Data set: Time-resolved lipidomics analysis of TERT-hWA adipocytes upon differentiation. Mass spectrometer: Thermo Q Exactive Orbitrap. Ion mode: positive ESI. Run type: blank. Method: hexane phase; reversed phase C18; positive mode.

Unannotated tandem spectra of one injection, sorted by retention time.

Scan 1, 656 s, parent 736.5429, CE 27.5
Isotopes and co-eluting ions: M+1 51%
ms2 = [(74.097, 100)]

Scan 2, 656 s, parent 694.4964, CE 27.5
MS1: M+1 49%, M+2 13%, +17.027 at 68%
ms2 = [(55.030, 5), (97.005, 4), (97.009, 10), (218.920, 7), (226.952, 10), (309.279, 6), (311.295, 4), (439.204, 14), (495.267, 100), (551.330, 82), (555.324, 8), (607.392, 41), (611.388, 9), (663.454, 9), (667.449, 8)]

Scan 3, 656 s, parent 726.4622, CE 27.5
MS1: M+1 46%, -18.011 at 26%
ms2 = [(68.022, 5), (90.977, 6), (97.008, 17), (148.996, 5), (158.964, 10), (162.808, 7), (212.138, 5), (216.923, 8), (226.952, 9), (235.922, 6), (418.112, 7), (685.437, 100)]

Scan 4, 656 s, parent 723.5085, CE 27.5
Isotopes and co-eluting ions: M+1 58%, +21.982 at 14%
ms2 = [(59.061, 12), (60.057, 37), (60.082, 100), (61.077, 45), (84.867, 10), (90.977, 12), (97.008, 27), (161.805, 11), (191.770, 10), (282.092, 11), (314.163, 11), (422.133, 13), (485.722, 11), (495.268, 18), (496.270, 38), (505.022, 12), (551.330, 18), (552.332, 45), (608.395, 31), (618.101, 10), (686.991, 10), (721.540, 11)]

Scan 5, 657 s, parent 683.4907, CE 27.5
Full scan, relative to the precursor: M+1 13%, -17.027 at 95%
ms2 = [(51.031, 17), (59.031, 16), (90.977, 21), (97.007, 61), (216.923, 41), (226.952, 18), (254.273, 20), (257.727, 20), (468.710, 18), (497.274, 87), (498.277, 55), (553.338, 83), (554.339, 100), (561.952, 19), (610.401, 59), (660.417, 19)]

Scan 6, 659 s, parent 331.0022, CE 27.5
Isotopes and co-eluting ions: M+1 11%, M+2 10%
ms2 = [(80.949, 10), (97.008, 9), (98.985, 100), (100.989, 4), (159.042, 26), (174.992, 6), (176.989, 13)]

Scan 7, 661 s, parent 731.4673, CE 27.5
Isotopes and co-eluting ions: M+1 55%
ms2 = [(75.045, 4), (97.008, 4), (619.343, 26), (675.405, 100), (731.468, 88)]

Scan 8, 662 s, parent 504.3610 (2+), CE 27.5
ms2 = [(89.060, 14), (96.922, 38), (97.008, 36), (103.054, 14), (108.251, 14), (113.995, 15), (128.954, 15), (144.347, 14), (164.921, 24), (174.938, 18), (232.897, 40), (232.908, 100), (300.896, 100), (347.177, 83), (403.240, 56), (407.234, 33), (452.391, 15), (463.298, 18), (577.075, 16), (619.213, 17), (638.661, 16), (641.187, 17)]

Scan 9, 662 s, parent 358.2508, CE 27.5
ms2 = [(70.880, 12), (91.055, 100), (96.922, 16), (97.006, 51), (97.009, 26), (132.127, 14), (149.024, 39), (159.021, 17), (164.921, 96), (167.072, 12), (185.230, 11), (215.083, 88), (222.880, 54), (232.909, 18), (263.806, 15), (273.775, 15), (275.140, 26)]

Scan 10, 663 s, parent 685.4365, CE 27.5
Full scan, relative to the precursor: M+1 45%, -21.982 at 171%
ms2 = [(97.008, 1), (685.437, 100)]

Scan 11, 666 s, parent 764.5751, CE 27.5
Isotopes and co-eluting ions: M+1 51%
ms2 = [(60.082, 5), (102.128, 100)]

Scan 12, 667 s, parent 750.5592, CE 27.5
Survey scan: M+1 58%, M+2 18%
ms2 = [(88.076, 4), (88.113, 100), (97.008, 3), (158.964, 3), (216.923, 14), (226.952, 10)]

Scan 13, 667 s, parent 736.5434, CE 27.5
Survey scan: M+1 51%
ms2 = [(74.097, 100), (97.008, 4), (226.952, 4), (495.267, 3), (551.329, 3)]

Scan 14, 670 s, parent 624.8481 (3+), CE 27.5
ms2 = [(135.117, 3), (158.964, 23), (209.191, 4), (216.923, 77), (226.952, 100), (284.911, 4), (352.898, 22), (353.269, 43), (381.301, 27), (420.886, 4), (519.441, 22)]

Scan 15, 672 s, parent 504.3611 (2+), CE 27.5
ms2 = [(89.060, 10), (96.922, 28), (97.008, 42), (138.303, 9), (141.282, 10), (155.730, 9), (224.626, 9), (232.897, 22), (232.908, 100), (242.925, 11), (277.550, 9), (300.896, 87), (347.178, 53), (369.102, 10), (382.151, 9), (403.239, 28), (407.236, 18), (463.297, 13), (606.727, 10), (653.073, 10), (738.811, 10), (885.578, 9)]

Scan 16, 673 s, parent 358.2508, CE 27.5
ms2 = [(87.045, 17), (89.061, 19), (90.926, 18), (90.977, 26), (91.055, 92), (92.020, 16), (96.922, 22), (97.007, 65), (97.959, 16), (100.962, 17), (149.024, 68), (159.021, 28), (163.864, 18), (164.921, 85), (203.035, 16), (215.083, 100), (222.879, 57), (232.907, 23), (263.846, 19), (275.141, 41)]

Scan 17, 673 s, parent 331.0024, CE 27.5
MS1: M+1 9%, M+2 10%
ms2 = [(80.949, 7), (97.007, 7), (98.985, 100), (100.989, 3), (116.995, 4), (159.021, 3), (159.042, 24), (174.993, 7), (176.990, 10), (204.913, 3), (275.141, 4)]

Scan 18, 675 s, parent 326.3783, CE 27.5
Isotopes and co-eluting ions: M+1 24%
ms2 = [(59.050, 3), (65.920, 3), (65.922, 8), (88.076, 2), (97.007, 3), (98.985, 48), (117.091, 2), (159.042, 12), (174.993, 11), (233.037, 1), (326.379, 100)]

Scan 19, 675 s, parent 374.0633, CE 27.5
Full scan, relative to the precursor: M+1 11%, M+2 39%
ms2 = [(97.006, 100), (97.009, 56), (98.985, 99), (110.991, 30), (151.200, 32), (174.993, 69), (209.789, 33), (233.794, 32), (247.071, 45), (256.008, 31), (306.059, 41), (326.768, 38)]

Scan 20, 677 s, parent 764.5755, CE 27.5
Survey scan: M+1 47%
ms2 = [(60.082, 4), (101.108, 5), (102.128, 100)]

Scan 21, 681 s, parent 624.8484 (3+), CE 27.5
ms2 = [(158.964, 18), (198.957, 6), (216.923, 69), (226.952, 100), (352.898, 20), (353.269, 15), (420.886, 3), (519.444, 6)]

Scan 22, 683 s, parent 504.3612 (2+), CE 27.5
ms2 = [(96.922, 28), (97.007, 49), (126.672, 9), (164.921, 25), (232.897, 36), (232.908, 100), (267.494, 10), (291.117, 9), (300.896, 87), (330.607, 9), (347.178, 73), (387.130, 9), (387.345, 10), (398.558, 10), (403.240, 26), (407.234, 13), (459.303, 18), (463.299, 15), (491.537, 10), (564.502, 10), (615.609, 10), (915.824, 11)]

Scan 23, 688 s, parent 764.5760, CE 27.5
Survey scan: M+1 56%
ms2 = [(60.082, 4), (101.108, 3), (102.128, 100)]

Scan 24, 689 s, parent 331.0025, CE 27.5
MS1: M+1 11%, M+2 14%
ms2 = [(80.949, 11), (97.007, 8), (98.985, 100), (116.995, 3), (159.021, 4), (159.042, 31), (174.993, 6), (176.990, 13), (215.083, 3), (275.140, 3)]

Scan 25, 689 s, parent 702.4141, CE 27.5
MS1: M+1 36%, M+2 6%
ms2 = [(89.060, 9), (90.977, 13), (97.007, 9), (133.086, 8), (158.964, 25), (226.952, 100), (353.768, 3), (362.926, 6), (388.268, 3), (388.692, 4), (481.145, 3), (608.688, 3), (702.414, 16)]

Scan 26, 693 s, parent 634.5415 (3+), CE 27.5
ms2 = [(158.964, 18), (203.071, 5), (219.175, 6), (226.952, 100), (259.133, 86), (291.160, 4), (294.940, 3), (315.196, 83), (347.223, 4), (362.927, 10), (529.426, 17), (585.489, 11)]

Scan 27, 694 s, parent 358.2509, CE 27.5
ms2 = [(90.977, 11), (91.055, 100), (97.006, 36), (97.009, 14), (99.978, 11), (117.152, 11), (118.873, 11), (149.024, 40), (159.021, 33), (164.921, 59), (189.195, 12), (215.083, 77), (222.880, 27), (232.907, 15), (249.171, 13), (275.141, 35), (312.962, 12)]

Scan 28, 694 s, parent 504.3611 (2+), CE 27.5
ms2 = [(89.060, 33), (96.922, 19), (97.006, 15), (97.008, 28), (106.951, 17), (133.086, 19), (142.660, 13), (164.921, 27), (175.333, 13), (188.464, 14), (215.882, 15), (232.897, 36), (232.908, 80), (300.896, 83), (312.968, 14), (347.177, 100), (403.240, 67), (418.396, 15), (468.174, 16), (515.220, 19), (518.258, 14), (672.158, 13)]

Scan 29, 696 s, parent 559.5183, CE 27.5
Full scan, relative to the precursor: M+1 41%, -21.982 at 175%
ms2 = [(97.008, 1), (559.519, 100)]

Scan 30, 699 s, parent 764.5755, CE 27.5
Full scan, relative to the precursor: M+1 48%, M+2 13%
ms2 = [(60.082, 5), (101.108, 5), (102.128, 100)]

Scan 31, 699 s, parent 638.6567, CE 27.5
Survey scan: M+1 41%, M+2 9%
ms2 = [(60.082, 4), (97.006, 4), (102.128, 100)]

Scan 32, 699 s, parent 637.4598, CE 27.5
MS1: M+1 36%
ms2 = [(65.920, 3), (65.921, 22), (97.008, 7), (101.988, 2), (132.908, 2), (185.078, 2), (224.149, 2), (347.430, 2), (524.688, 2), (581.244, 3), (637.460, 100)]

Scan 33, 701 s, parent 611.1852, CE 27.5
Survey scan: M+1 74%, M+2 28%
ms2 = [(73.048, 22), (74.097, 100), (91.058, 64), (97.008, 29), (133.105, 18), (167.056, 26), (221.085, 14), (239.095, 41), (240.096, 19), (281.296, 13), (282.280, 12), (285.009, 32), (286.010, 25), (299.062, 36), (300.064, 20), (300.309, 9), (355.070, 67), (356.071, 79), (374.083, 11), (415.127, 16), (416.130, 12), (419.996, 17)]

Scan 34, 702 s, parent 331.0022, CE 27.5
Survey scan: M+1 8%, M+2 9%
ms2 = [(80.949, 8), (97.007, 9), (98.985, 100), (100.989, 3), (159.042, 24), (174.993, 6), (176.990, 12)]

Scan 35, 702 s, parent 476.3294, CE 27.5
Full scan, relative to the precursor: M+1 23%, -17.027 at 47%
ms2 = [(73.993, 5), (75.092, 4), (89.060, 10), (90.977, 6), (92.948, 4), (97.006, 10), (97.009, 9), (128.954, 6), (135.166, 4), (158.964, 5), (199.834, 4), (228.171, 4), (235.214, 5), (288.304, 6), (291.115, 15), (347.177, 100), (359.771, 6), (386.240, 5), (403.241, 24), (407.235, 29), (437.112, 5), (463.298, 10)]

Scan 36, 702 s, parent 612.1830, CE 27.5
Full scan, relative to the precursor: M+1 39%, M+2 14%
ms2 = [(73.048, 17), (74.097, 80), (89.060, 14), (91.058, 75), (97.006, 35), (97.010, 15), (128.954, 20), (133.105, 24), (167.056, 26), (221.085, 15), (239.095, 65), (282.280, 15), (285.010, 24), (286.011, 16), (287.007, 27), (299.063, 39), (301.059, 27), (355.071, 87), (356.070, 39), (357.068, 100), (416.129, 19), (606.371, 14)]

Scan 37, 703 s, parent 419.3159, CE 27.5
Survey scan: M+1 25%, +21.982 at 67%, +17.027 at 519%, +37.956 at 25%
ms2 = [(57.071, 46), (71.086, 100), (76.926, 6), (80.949, 13), (85.102, 52), (97.007, 13), (97.009, 7), (107.050, 8), (120.135, 7), (128.835, 7), (139.842, 6), (145.958, 7), (147.003, 8), (147.999, 7), (149.024, 62), (191.071, 10), (201.033, 7), (209.081, 10), (224.876, 10), (242.166, 7), (319.010, 8), (382.070, 7)]

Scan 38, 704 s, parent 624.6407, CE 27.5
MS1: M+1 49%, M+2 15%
ms2 = [(80.949, 5), (88.113, 100), (90.977, 7), (97.009, 4), (158.964, 16), (216.923, 32), (226.952, 36), (282.280, 3), (299.306, 3)]

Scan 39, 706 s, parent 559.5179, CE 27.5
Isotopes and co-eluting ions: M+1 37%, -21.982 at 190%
ms2 = [(559.429, 1), (559.446, 1), (559.519, 100), (559.590, 1), (559.609, 1)]

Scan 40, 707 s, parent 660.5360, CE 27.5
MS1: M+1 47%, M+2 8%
ms2 = [(90.977, 32), (97.006, 100), (97.009, 47), (106.851, 25), (123.147, 22), (235.920, 25), (283.206, 56), (550.137, 30), (577.873, 30), (646.696, 29)]

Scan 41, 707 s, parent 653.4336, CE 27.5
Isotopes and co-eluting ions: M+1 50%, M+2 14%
ms2 = [(65.006, 16), (78.027, 18), (90.978, 19), (97.008, 50), (121.880, 17), (181.138, 16), (277.343, 17), (348.330, 18), (447.853, 16), (523.449, 17), (653.435, 100)]

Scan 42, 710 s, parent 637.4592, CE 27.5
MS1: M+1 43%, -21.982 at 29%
ms2 = [(55.004, 1), (56.003, 1), (97.007, 3), (165.841, 1), (172.154, 1), (176.044, 1), (211.850, 1), (238.177, 1), (265.752, 1), (287.849, 1), (287.888, 1), (359.409, 1), (622.432, 2), (637.460, 100)]

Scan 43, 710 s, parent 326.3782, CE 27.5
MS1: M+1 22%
ms2 = [(59.050, 5), (88.076, 2), (97.008, 2), (98.985, 47), (116.995, 2), (117.092, 2), (159.042, 12), (174.992, 10), (233.037, 2), (235.050, 2), (326.379, 100)]

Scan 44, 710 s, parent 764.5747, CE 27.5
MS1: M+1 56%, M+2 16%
ms2 = [(60.082, 4), (65.921, 11), (97.008, 4), (101.108, 4), (102.128, 100)]

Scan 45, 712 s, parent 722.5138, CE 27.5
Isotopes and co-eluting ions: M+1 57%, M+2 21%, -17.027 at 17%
ms2 = [(57.071, 21), (60.082, 4), (65.954, 12), (97.007, 5), (295.170, 4), (425.175, 31), (481.238, 100), (537.301, 50), (593.364, 12)]

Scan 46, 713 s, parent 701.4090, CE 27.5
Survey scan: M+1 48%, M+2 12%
ms2 = [(97.008, 99), (203.827, 19), (216.923, 44), (218.920, 33), (243.942, 21), (467.260, 20), (531.827, 20), (587.212, 19), (625.142, 21), (694.419, 18), (701.412, 100)]

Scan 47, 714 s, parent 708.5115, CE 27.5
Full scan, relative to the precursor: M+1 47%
ms2 = [(55.030, 5), (97.008, 5), (439.204, 14), (495.267, 100), (551.329, 84), (555.325, 8), (607.392, 47), (611.387, 10), (663.454, 13), (667.448, 6)]

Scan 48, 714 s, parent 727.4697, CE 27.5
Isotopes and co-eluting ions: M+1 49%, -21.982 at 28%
ms2 = [(66.017, 2), (66.019, 2), (97.008, 1), (158.964, 1), (712.444, 1), (727.470, 100)]

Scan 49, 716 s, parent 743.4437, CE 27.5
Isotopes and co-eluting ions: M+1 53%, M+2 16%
ms2 = [(90.977, 19), (97.008, 57), (134.134, 10), (137.875, 12), (182.227, 10), (188.155, 12), (254.125, 13), (330.387, 11), (389.344, 12), (508.517, 15), (522.304, 13), (668.873, 13), (743.443, 100)]

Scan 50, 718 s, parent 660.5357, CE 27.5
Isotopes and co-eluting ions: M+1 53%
ms2 = [(61.037, 12), (74.878, 15), (77.040, 17), (89.060, 23), (97.008, 100), (105.952, 15), (211.048, 14), (440.408, 16), (587.670, 17), (600.977, 16)]

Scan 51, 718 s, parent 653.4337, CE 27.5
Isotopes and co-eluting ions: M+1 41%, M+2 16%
ms2 = [(83.075, 27), (86.049, 28), (89.060, 31), (96.112, 27), (97.007, 100), (105.071, 38), (114.976, 34), (206.078, 31), (271.866, 36)]

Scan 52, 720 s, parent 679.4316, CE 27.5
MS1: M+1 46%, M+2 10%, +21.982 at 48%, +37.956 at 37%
ms2 = [(399.118, 5), (455.181, 24), (511.244, 100)]

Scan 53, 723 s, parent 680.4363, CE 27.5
ms2 = [(56.916, 4), (57.071, 5), (97.007, 10), (399.119, 3), (400.121, 3), (439.204, 11), (455.182, 13), (456.185, 19), (495.267, 71), (511.244, 34), (512.247, 100), (551.329, 58), (555.325, 6), (607.392, 27), (611.387, 8), (663.453, 5)]

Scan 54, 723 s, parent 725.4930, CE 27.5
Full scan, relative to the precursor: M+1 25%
ms2 = [(56.916, 4), (90.977, 3), (97.007, 7), (455.181, 6), (456.185, 5), (511.244, 40), (512.209, 5), (512.248, 100), (567.308, 3), (568.309, 11)]

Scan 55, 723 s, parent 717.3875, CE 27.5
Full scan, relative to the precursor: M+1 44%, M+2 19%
ms2 = [(52.008, 19), (89.060, 40), (90.977, 28), (97.006, 100), (123.101, 22), (129.966, 23), (130.042, 24), (146.018, 20), (241.107, 22), (369.872, 28), (547.913, 29), (605.358, 32), (614.090, 23), (627.320, 31), (645.786, 31), (659.400, 35), (661.417, 37), (686.309, 24), (695.992, 26)]

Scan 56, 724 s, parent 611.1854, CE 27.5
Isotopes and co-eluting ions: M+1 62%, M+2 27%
ms2 = [(73.048, 28), (74.097, 27), (91.058, 56), (97.006, 20), (97.009, 14), (133.105, 19), (167.056, 25), (209.103, 12), (239.095, 65), (240.095, 18), (270.978, 15), (285.010, 36), (286.010, 26), (299.062, 31), (300.062, 26), (346.089, 10), (355.070, 74), (356.071, 100), (415.128, 16), (416.129, 22), (418.996, 13), (479.778, 11)]

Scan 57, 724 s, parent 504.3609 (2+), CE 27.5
ms2 = [(89.060, 16), (96.922, 29), (97.007, 40), (97.117, 13), (102.247, 13), (136.039, 17), (164.921, 16), (174.939, 17), (202.550, 13), (216.923, 17), (226.162, 16), (232.897, 38), (232.908, 85), (300.896, 100), (334.989, 13), (347.177, 70), (368.883, 18), (403.240, 49), (407.236, 18), (724.102, 13), (850.010, 14), (893.627, 13)]

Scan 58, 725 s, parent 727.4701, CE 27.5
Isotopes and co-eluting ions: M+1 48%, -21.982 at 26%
ms2 = [(54.891, 1), (69.070, 1), (70.067, 1), (80.949, 1), (97.008, 3), (189.176, 1), (217.049, 1), (247.720, 1), (365.269, 1), (449.909, 1), (514.247, 2), (598.693, 1), (646.455, 1), (727.471, 100)]

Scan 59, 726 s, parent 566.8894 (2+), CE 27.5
ms2 = [(90.977, 10), (158.964, 22), (226.952, 100), (399.120, 5), (455.181, 16), (511.244, 28)]

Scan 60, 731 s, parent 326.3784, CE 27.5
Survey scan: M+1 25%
ms2 = [(59.050, 4), (65.920, 9), (88.076, 2), (97.006, 3), (98.985, 52), (117.091, 2), (159.042, 13), (174.992, 10), (233.037, 2), (235.050, 3), (326.379, 100)]

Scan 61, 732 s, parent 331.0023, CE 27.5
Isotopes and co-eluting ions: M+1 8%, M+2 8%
ms2 = [(80.949, 9), (97.009, 3), (98.985, 100), (116.995, 3), (159.042, 25), (174.993, 6), (176.989, 10)]

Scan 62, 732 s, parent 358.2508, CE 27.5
ms2 = [(84.887, 16), (91.055, 100), (96.923, 32), (97.005, 66), (97.009, 75), (129.831, 19), (149.024, 55), (159.021, 23), (164.921, 95), (191.002, 19), (215.084, 92), (222.879, 40), (229.068, 18), (232.082, 31), (275.142, 47), (338.673, 19)]

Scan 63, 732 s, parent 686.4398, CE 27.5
ms2 = [(73.048, 10), (91.058, 25), (97.008, 12), (133.105, 7), (167.056, 11), (209.103, 4), (225.043, 11), (239.095, 15), (241.093, 6), (285.011, 4), (299.062, 7), (355.070, 7), (356.072, 5), (357.068, 9), (359.029, 23), (360.030, 10), (361.026, 23), (419.086, 8), (421.085, 7), (429.089, 4), (431.086, 9), (686.440, 100)]
